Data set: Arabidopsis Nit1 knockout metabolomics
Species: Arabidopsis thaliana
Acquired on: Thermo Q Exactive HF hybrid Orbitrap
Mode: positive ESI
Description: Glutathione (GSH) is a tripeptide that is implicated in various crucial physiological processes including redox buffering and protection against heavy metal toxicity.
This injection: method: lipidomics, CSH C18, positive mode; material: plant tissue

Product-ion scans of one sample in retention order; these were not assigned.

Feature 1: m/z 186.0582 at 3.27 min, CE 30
[186.058[100], 106.065[5], 168.048[2], 93.057[1]]

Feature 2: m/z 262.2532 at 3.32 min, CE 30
[262.253[100]]

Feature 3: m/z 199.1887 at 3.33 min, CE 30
[199.189[100], 74.096[2], 100.076[1]]

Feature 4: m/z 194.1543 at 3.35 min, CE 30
[194.154[100], 104.071[4], 135.044[3], 129.073[2], 98.060[1]]

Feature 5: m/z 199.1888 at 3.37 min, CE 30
[199.189[100], 74.097[1], 100.076[1]]

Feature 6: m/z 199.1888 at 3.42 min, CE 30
[199.189[100], 74.096[1], 100.076[1]]

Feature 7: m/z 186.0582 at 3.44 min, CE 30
[186.058[100], 106.065[6], 168.048[2], 93.057[1]]

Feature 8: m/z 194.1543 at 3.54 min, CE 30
[194.154[100], 104.071[4], 135.044[3], 98.060[2], 129.073[2]]

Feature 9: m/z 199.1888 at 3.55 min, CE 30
[199.189[100], 74.097[1]]

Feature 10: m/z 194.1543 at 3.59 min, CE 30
[194.154[100], 104.071[5], 135.044[3], 129.073[3], 98.060[2]]

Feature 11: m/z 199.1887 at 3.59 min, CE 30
[199.189[100], 74.097[2]]

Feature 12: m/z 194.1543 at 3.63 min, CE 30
[194.154[100], 104.071[5], 135.044[4], 129.073[2], 98.060[2]]

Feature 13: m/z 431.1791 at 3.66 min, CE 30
[431.179[100], 416.155[1], 415.147[1], 184.074[1]]

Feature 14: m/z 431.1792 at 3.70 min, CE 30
[431.179[100], 184.073[2], 415.152[1], 416.155[1], 413.368[1]]

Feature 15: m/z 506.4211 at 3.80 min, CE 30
[88.112[100], 88.076[3]]

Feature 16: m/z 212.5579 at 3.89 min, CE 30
[141.000[100], 70.065[25], 125.738[24]]

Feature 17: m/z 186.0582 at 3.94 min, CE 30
[186.058[100], 106.065[6], 168.048[2], 93.057[1]]

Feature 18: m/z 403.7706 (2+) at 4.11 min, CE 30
[333.261[100], 349.274[33], 333.763[30], 261.222[22], 405.300[20], 331.263[18], 179.143[17], 93.070[11], 95.086[10], 81.070[9], 79.054[8], 121.101[8], 247.206[7], 107.085[7]]

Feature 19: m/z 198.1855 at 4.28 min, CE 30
[198.186[100], 83.085[1]]

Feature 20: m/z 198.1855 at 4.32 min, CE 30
[198.186[100], 198.143[1]]

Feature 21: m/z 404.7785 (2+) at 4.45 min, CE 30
[334.269[100], 334.770[30], 349.274[28], 331.264[16], 261.222[16], 81.070[12], 95.086[12], 179.143[10], 203.154[6], 247.206[6], 166.135[5], 350.277[5], 306.279[4], 109.102[4]]

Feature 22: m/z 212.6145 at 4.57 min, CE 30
[141.001[100], 84.566[30], 108.464[28], 95.050[28]]

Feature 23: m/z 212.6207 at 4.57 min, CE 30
[141.000[100], 95.049[28], 105.045[15], 102.058[14]]

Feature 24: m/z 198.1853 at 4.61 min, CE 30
[198.186[100], 83.086[1], 97.101[1]]

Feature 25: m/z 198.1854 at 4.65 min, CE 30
[198.186[100], 83.085[1], 97.101[1]]

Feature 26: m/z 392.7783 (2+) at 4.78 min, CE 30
[322.269[100], 349.274[24], 322.770[23], 149.023[17], 405.300[16], 261.221[16], 331.264[14], 179.143[11], 71.086[10], 150.027[8], 95.086[6], 247.206[6], 85.101[6], 203.154[6]]

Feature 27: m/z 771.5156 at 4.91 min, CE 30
[184.073[100], 195.003[92], 771.513[26], 185.077[13], 577.519[10], 86.096[8], 599.501[6], 125.000[4], 95.086[4], 574.492[3], 311.258[3], 81.070[3], 176.993[3], 312.262[2]]

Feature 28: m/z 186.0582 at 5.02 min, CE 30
[186.058[100], 106.065[6], 168.047[2], 93.057[1]]

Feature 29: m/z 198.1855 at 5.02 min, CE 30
[198.185[100], 97.101[1], 83.086[1]]

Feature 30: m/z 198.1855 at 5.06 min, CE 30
[198.186[100], 83.086[1], 97.101[1]]
